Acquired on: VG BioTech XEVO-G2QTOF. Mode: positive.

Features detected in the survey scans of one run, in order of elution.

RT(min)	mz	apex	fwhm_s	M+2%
0.67	163.944	1.5e2	3	-
0.68	159.967	3.6e2	2	-
0.68	145.930	1.5e2	3	-
0.69	143.956	1.9e2	3	-
0.69	142.963	1.4e2	4	-
0.73	134.997	4.7e2	3	-
0.73	94.546	2.1e2	3	-
0.75	66.020	2.7e2	4	-
0.75	160.992	2.2e2	4	-
0.75	95.044	1.6e2	7	-
0.77	100.024	3.3e2	5	-
0.87	120.064	3.2e2	5	-
0.87	81.034	2.5e2	7	-
0.92	517.007	3.8e2	11	-
0.92	243.028	1.6e2	8	-
0.94	247.065	3.5e2	9	-
0.94	204.080	3.4e2	8	-
0.94	95.048	3.3e2	8	-
0.94	171.112	2.4e2	6	-
0.94	384.077	2.4e2	8	-
0.94	491.184	1.7e2	5	-
0.95	69.034	4.7e2	4	-
0.95	343.135	3.6e2	4	-
0.95	101.060	3.3e2	3	-
0.95	117.054	2.8e2	6	-
0.95	448.168	2.7e2	4	-
0.95	175.060	2.1e2	7	-
0.95	645.164	1.8e2	4	-
0.97	441.097	3.0e2	6	-
0.97	837.130	2.3e2	7	-
0.97	161.044	2.1e2	11	-
0.97	70.065	1.8e2	6	-
0.97	494.005	1.1e2	6	-
0.99	143.033	4.3e2	13	-
0.99	188.125	3.7e2	8	-
0.99	158.117	3.7e2	8	-
0.99	72.081	3.4e2	3	-
0.99	309.094	3.3e2	3	-
0.99	263.052	3.1e2	7	-
0.99	174.109	2.1e2	4	-
0.99	219.100	1.4e2	6	-
0.99	141.955	1.3e2	7	-
1.00	225.012	2.8e2	11	-
1.00	181.048	2.6e2	5	-
1.00	171.028	1.8e2	8	-
1.00	137.058	1.4e2	7	-
1.00	110.008	1.2e2	6	-
1.00	605.028	1.2e2	8	-
1.02	344.090	4.4e2	5	-
1.02	405.012	3.2e2	7	-
1.02	561.042	1.8e2	6	-
1.02	805.167	1.7e2	7	-
1.02	151.036	1.5e2	6	-
1.02	203.561	1.2e2	5	-
1.02	332.562	2.1e2	6	-
1.02	495.013	1.9e2	8	-
1.02	306.004	1.2e2	3	-
1.02	69.036	1.2e2	4	-
1.05	463.053	3.5e2	5	-
1.06	131.034	1.6e2	10	-
1.07	172.061	3.4e2	2	-
1.07	172.976	3.0e2	4	-
1.07	126.969	1.4e2	7	-
1.07	345.000	1.3e2	1	-
1.07	277.975	1.2e2	2	-
1.07	174.078	2.7e2	4	-
1.07	207.048	1.8e2	5	-
1.07	345.091	1.4e2	3	-
1.08	145.051	2.5e2	2	-
1.08	202.952	1.4e2	2	-
1.08	113.022	1.4e2	6	-
1.08	344.095	3.5e2	3	-
1.09	337.093	2.0e2	2	-
1.09	230.984	2.0e2	2	-
1.09	357.931	1.2e2	2	-
1.09	193.923	2.8e2	2	-
1.09	335.075	2.4e2	2	-
1.09	199.154	1.4e2	2	-
1.09	361.056	1.3e2	2	-
1.09	210.920	1.2e2	2	-
1.09	127.042	2.4e2	2	-
1.09	130.118	2.0e2	2	-
1.09	169.012	1.9e2	1	-
1.09	202.945	1.4e2	1	-
1.09	104.108	1.4e2	2	-
1.09	149.933	1.1e2	1	-
1.10	171.027	2.3e2	5	-
1.10	114.056	1.6e2	2	-
1.10	124.042	1.2e2	3	-
1.10	172.063	2.8e2	1	-
1.10	259.962	2.3e2	3	-
1.10	284.130	1.4e2	2	-
1.10	113.969	1.3e2	2	-
1.11	101.024	2.2e2	2	-
1.11	405.014	1.9e2	3	-
1.11	286.912	1.6e2	2	-
1.11	393.981	1.6e2	1	-
1.11	264.022	1.2e2	1	-
1.11	307.095	3.0e2	1	-
1.11	210.926	2.9e2	1	-
1.11	256.082	2.5e2	1	-
1.11	116.070	1.3e2	4	-
1.11	242.135	1.2e2	1	-
1.11	229.155	1.2e2	1	-
1.12	335.072	2.0e2	2	-
1.12	131.032	1.6e2	1	-
1.12	259.955	1.4e2	2	-
1.12	110.007	1.3e2	2	-
1.12	305.031	1.2e2	2	-
1.12	277.938	1.2e2	2	-
1.12	205.950	2.3e2	1	-
1.12	352.138	1.9e2	2	-
1.12	335.078	1.8e2	1	-
1.12	307.100	1.7e2	1	-
1.12	148.058	4.2e2	1	-
1.12	204.088	1.8e2	2	-
1.12	174.039	1.3e2	1	-
1.12	175.023	2.2e2	1	-
1.12	277.934	1.6e2	2	-
1.12	229.973	1.5e2	4	-
1.12	89.022	1.5e2	2	-
1.12	182.983	1.2e2	2	-
1.12	203.056	1.2e2	1	-
1.13	205.947	1.9e2	1	-
1.13	134.042	1.4e2	2	-
1.13	332.559	1.3e2	1	-
1.13	232.116	1.2e2	1	-
1.14	216.970	1.5e2	1	-
1.14	169.035	1.3e2	1	-
1.14	241.156	1.6e2	1	-
1.14	345.099	1.3e2	1	-
1.14	306.006	1.2e2	2	-
1.14	307.096	2.7e2	1	-
1.14	113.962	2.2e2	4	-
1.14	131.031	1.3e2	1	-
1.14	162.074	1.3e2	1	-
1.14	148.061	3.2e2	4	-
1.14	153.127	2.1e2	1	-
1.14	186.954	1.4e2	2	-
1.15	128.950	4.5e2	4	-
1.15	205.950	2.2e2	1	-
1.15	113.965	2.0e2	2	-
1.15	109.029	1.2e2	3	-
1.15	133.051	2.3e2	2	-
1.15	101.022	1.8e2	1	-
1.15	145.048	1.6e2	3	-
1.15	396.045	1.5e2	1	-
1.15	172.097	1.8e2	4	-
1.15	131.037	1.3e2	2	-
1.15	143.958	1.1e2	1	-
1.16	171.027	2.7e2	1	-
1.16	405.008	2.7e2	2	-
1.16	337.089	1.6e2	1	-
1.16	162.077	1.2e2	2	-
1.16	277.033	2.7e2	3	-
1.16	182.986	1.1e2	2	-
1.16	352.145	1.4e2	2	-
1.16	144.979	1.4e2	2	-
1.16	171.990	1.2e2	1	-
1.16	139.044	1.2e2	1	-
1.17	172.058	1.7e2	1	-
1.17	229.155	1.5e2	1	-
1.17	162.072	1.2e2	1	-
1.17	96.960	1.4e2	2	-
1.17	277.934	1.2e2	1	-
1.18	344.093	3.5e2	3	-
1.18	193.922	2.2e2	4	-
1.18	186.955	1.7e2	1	-
1.18	72.080	1.5e2	4	-
1.18	144.097	1.3e2	2	-
1.18	172.980	2.4e2	1	-
1.18	142.086	1.2e2	3	-
1.18	102.054	1.2e2	2	-
1.19	202.950	4.5e2	8	-
1.19	127.036	2.6e2	1	-
1.19	186.958	1.6e2	2	-
1.19	242.142	1.4e2	1	-
1.19	175.077	1.2e2	1	-
1.19	128.947	3.2e2	1	-
1.19	344.088	2.7e2	2	-
1.19	163.940	1.4e2	1	-
1.19	199.151	2.0e2	1	-
1.19	145.051	1.8e2	3	-
1.19	156.964	1.7e2	3	-
1.19	133.050	1.4e2	1	-
1.19	172.974	1.9e2	2	-
1.19	261.033	1.7e2	1	-
1.20	127.038	2.6e2	1	-
1.20	157.019	2.6e2	1	-
1.20	113.964	1.9e2	2	-
1.20	159.964	1.5e2	4	-
1.20	188.091	4.8e2	4	-
1.20	275.991	1.7e2	3	-
1.20	116.070	1.4e2	1	-
1.20	162.077	2.0e2	1	-
1.20	263.053	2.0e2	3	-
1.20	275.994	1.9e2	1	-
1.20	101.023	1.8e2	2	-
1.20	309.090	1.6e2	1	-
1.20	358.935	1.2e2	1	-
